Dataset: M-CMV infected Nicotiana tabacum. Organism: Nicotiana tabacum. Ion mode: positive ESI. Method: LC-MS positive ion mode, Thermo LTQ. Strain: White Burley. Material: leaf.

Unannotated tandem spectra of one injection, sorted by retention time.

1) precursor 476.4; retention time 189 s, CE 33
459.4	100

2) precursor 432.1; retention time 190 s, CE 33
157.1	4
199.2	29
201.3	6
217.0	100
219.2	5
235.1	34
300.2	4
371.3	7
379.1	8
396.1	5
397.0	6
413.2	16
414.3	31
415.3	6

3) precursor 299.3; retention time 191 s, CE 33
104.8	100
105.9	6
167.1	25
168.1	31
169.2	4
180.1	5
194.0	14
195.2	7
271.3	6
280.4	3
281.2	4

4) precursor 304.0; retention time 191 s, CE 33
147.1	5
199.1	19
210.2	4
267.2	6
285.3	10
286.8	100

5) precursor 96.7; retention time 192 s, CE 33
95.8	83
97.0	100

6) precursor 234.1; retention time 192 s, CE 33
217.1	100

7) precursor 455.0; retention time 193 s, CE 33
239.1	100

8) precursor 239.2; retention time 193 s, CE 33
104.9	31
132.9	10
192.0	35
193.2	10
194.1	11
195.0	21
197.2	25
207.1	14
216.6	9
219.9	58
221.1	100
222.3	21
226.1	9
231.5	13

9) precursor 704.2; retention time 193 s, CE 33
524.3	41
542.2	20
654.5	5
686.2	100

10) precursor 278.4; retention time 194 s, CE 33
149.0	37
190.1	100
191.1	10
204.8	40
208.0	57
209.1	8

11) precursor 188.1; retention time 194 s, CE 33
170.1	100

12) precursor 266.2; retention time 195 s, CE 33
231.0	100

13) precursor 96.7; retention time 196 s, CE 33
68.9	1
96.9	100

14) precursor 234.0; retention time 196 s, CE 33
217.2	100

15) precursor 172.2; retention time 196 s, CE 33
155.0	100

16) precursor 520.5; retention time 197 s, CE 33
503.4	100
504.4	5

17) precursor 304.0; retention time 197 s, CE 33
199.1	18
285.3	5
286.8	100

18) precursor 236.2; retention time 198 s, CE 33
159.0	100
218.2	7
219.0	7

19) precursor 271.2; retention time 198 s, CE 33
83.9	16
100.0	11
126.9	12
194.1	76
195.0	14
197.1	20
209.1	22
227.1	17
235.2	22
238.1	48
244.2	11
252.2	80
253.2	100
254.4	79

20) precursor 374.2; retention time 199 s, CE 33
126.9	35
194.8	12
199.1	8
217.0	25
231.1	20
235.0	10
248.3	14
249.0	13
266.1	9
303.1	15
320.4	12
321.2	47
338.4	17
339.1	100

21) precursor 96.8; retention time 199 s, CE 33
95.9	93
96.9	100

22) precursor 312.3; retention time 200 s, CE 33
103.0	9
105.0	100
106.0	7
190.2	18
208.1	14
294.4	4
295.1	3
302.9	4

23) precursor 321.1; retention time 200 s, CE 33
182.1	100
302.9	31

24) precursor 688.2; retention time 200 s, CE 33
494.2	100
508.5	3
524.3	8
525.4	19
526.2	100
655.7	7
656.4	28
670.5	4

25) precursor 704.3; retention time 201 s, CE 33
524.3	39
542.2	7
654.2	4
686.3	100

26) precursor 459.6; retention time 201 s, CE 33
129.9	7
132.1	4
149.0	100
150.1	8

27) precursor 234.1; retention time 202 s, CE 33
217.2	100

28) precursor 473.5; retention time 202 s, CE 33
163.1	100
164.1	10
375.3	5

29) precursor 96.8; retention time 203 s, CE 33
95.9	82
96.9	100

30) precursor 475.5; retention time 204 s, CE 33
163.0	100
164.2	62
165.2	3
376.4	7

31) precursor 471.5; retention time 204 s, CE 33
143.0	6
144.1	32
145.2	4
161.1	100
162.1	10
453.5	6

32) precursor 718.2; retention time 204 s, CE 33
492.5	4
524.2	69
555.5	3
556.3	15
654.3	6
661.7	8
662.4	5
685.7	9
686.3	100
696.2	3

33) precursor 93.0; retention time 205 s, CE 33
60.9	20
74.1	1
74.9	6
92.9	100

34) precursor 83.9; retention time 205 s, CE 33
82.9	4
84.0	100

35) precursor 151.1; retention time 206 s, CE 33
123.0	100
124.1	40
151.0	28

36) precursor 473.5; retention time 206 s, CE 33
163.1	100
164.2	8
455.3	6

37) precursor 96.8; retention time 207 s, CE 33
55.0	1
96.9	100

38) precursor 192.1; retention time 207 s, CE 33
174.9	100

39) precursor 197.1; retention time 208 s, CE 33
134.9	56
161.0	11
163.8	36
165.0	5
178.1	4
179.0	100

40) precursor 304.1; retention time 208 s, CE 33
199.1	18
285.2	8
286.8	100

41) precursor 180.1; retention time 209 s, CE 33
131.9	12
133.0	46
134.0	38
135.0	8
148.0	6
150.9	4
160.9	8
162.3	26
163.0	100

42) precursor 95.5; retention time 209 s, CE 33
95.0	68
96.0	100

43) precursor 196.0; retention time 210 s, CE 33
163.1	17
164.0	100
177.1	5
178.1	5
179.2	3
181.8	5

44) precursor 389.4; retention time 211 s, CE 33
312.8	24
313.4	100
314.4	35
324.4	6
325.3	48
326.3	29
342.5	3
343.4	17
344.4	12
370.5	9
371.3	87
372.3	47

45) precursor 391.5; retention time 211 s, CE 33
149.0	6
313.2	32
314.3	75
315.3	12
325.4	7
326.3	41
327.4	10
343.5	4
344.3	15
345.4	4
372.4	100
373.4	20

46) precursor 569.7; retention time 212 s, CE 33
177.2	11
243.0	15
260.1	100
373.3	60
444.4	28
445.5	10
519.5	61
520.6	22
521.4	10
523.4	17
531.9	10
532.6	12
551.4	10
552.4	61

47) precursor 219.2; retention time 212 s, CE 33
70.0	5
87.9	21
101.9	19
105.9	21
172.1	7
174.1	7
200.1	100
201.2	16

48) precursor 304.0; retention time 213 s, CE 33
199.1	24
285.2	12
286.3	22
286.9	100

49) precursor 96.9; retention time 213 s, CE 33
95.9	74
97.0	100

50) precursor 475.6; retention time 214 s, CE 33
163.1	100
164.1	8
375.4	7

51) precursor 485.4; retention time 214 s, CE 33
249.2	14
259.1	10
305.3	8
323.2	100
324.2	14
457.3	9

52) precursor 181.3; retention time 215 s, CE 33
133.0	51
134.0	100
135.0	44
136.0	5
162.0	3

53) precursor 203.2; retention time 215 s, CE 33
158.0	8
159.0	100
160.0	19
175.2	5
184.0	4
185.1	27

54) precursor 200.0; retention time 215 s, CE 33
182.1	100

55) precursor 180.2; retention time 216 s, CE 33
132.0	5
133.0	68
134.0	100
135.0	20
162.0	3

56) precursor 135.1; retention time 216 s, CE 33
89.0	2
135.1	100

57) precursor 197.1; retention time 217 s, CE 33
152.0	6
153.2	9
161.1	8
163.0	46
164.1	100
165.0	55
166.0	21
167.1	4
168.1	19
168.9	5
178.1	34
179.0	43
180.2	55
181.1	7

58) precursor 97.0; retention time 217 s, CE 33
95.8	61
97.0	100

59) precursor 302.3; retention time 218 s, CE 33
242.4	100
243.4	13
284.3	4

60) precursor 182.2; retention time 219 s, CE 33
132.9	49
134.0	100
135.0	40
136.0	5

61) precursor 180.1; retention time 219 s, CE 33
132.1	11
133.0	77
134.0	100
135.1	18
160.9	5
162.0	7
163.0	16

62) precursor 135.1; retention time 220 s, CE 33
89.1	17
106.9	1
117.0	1
135.1	100

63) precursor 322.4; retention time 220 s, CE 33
304.5	7
305.3	100

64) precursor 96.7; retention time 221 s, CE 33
95.9	88
97.0	100

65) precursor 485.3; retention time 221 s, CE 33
323.2	100
324.3	15
457.4	8

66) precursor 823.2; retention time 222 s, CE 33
357.3	5
629.0	7
629.7	12
643.4	46
659.5	7
660.8	11
661.4	100
805.3	13

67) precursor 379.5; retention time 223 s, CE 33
233.3	4
360.3	5
361.3	9
362.4	100
370.8	13

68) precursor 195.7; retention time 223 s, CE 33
134.1	3
163.0	44
163.9	100
177.0	10
178.0	12
179.1	5

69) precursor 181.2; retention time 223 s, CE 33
132.0	6
133.0	69
134.1	100
135.1	27
148.9	3
161.9	4
163.0	14

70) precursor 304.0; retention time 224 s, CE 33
172.2	6
199.1	18
200.1	91
218.1	16
257.2	5
285.2	6
286.9	100

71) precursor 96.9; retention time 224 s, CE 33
69.0	1
96.8	100

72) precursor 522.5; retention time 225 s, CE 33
192.0	15
193.0	5
227.2	5
311.5	3
313.4	4
324.3	3
325.3	4
328.2	9
329.2	100
330.3	20
331.2	6
503.4	20
504.4	38
505.4	23

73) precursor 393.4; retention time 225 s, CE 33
149.0	100
150.1	49
185.0	41
199.2	26
203.2	47
231.1	30
261.0	60
273.1	33
280.1	25
360.2	25
374.3	40
375.3	36
376.4	38
384.3	66

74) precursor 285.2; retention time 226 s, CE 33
105.1	6
193.2	11
211.1	26
215.2	15
216.2	5
223.2	15
229.3	9
249.1	6
253.1	6
257.1	9
258.2	15
266.1	14
267.2	100
268.3	17

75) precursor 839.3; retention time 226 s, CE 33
554.4	5
627.5	4
659.3	36
677.2	10
788.4	5
789.5	9
802.4	6
803.5	3
821.4	100

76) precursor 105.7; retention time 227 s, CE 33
59.9	5
72.8	4
77.9	1
86.8	6
87.9	9
88.8	8
106.0	100

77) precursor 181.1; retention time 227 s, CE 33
132.0	7
133.1	80
134.0	100
135.0	21
149.0	3
162.1	5
163.1	16

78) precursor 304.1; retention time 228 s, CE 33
199.1	21
271.4	7
285.1	5
286.3	22
286.9	100

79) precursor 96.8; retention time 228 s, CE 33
54.9	1
96.9	100

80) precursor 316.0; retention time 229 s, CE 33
212.2	3
243.4	3
245.2	5
269.2	7
271.4	12
283.0	5
284.1	4
288.3	3
297.2	11
298.3	24
299.0	100
306.4	3

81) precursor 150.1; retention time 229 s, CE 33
121.0	1
122.0	5
123.1	9
130.0	3
131.0	17
132.0	20
133.0	3
148.0	2
150.0	100

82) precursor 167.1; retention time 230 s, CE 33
119.9	36
120.9	27
122.9	4
134.9	100
138.1	6
139.1	8
148.1	9
149.1	30
150.0	68
152.9	8
167.1	6

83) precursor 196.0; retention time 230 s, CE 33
162.9	20
163.9	100
167.0	4
177.1	6
178.1	8
179.2	9
181.9	4

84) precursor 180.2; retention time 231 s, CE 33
132.1	12
132.9	57
134.0	61
135.0	13
161.1	5
163.0	100

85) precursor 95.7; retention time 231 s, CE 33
68.1	1
95.8	100

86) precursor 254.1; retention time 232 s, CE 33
149.0	4
237.0	100

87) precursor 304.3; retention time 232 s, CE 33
199.1	17
285.3	7
286.9	100

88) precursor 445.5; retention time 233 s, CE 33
229.5	4
242.9	3
251.7	9
273.5	7
295.8	11
317.5	3
326.3	6
414.6	4
426.4	4
428.2	100
428.9	47
430.4	3

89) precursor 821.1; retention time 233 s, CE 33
303.3	5
492.3	3
536.2	5
583.6	3
627.3	45
641.5	4
659.3	100
698.4	4
789.6	5
803.5	4

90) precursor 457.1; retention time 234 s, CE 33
133.0	7
191.1	52
209.2	19
403.2	7
421.2	26
439.1	100

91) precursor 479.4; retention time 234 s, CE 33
289.2	11
393.3	9
417.4	3
435.4	100
436.3	22
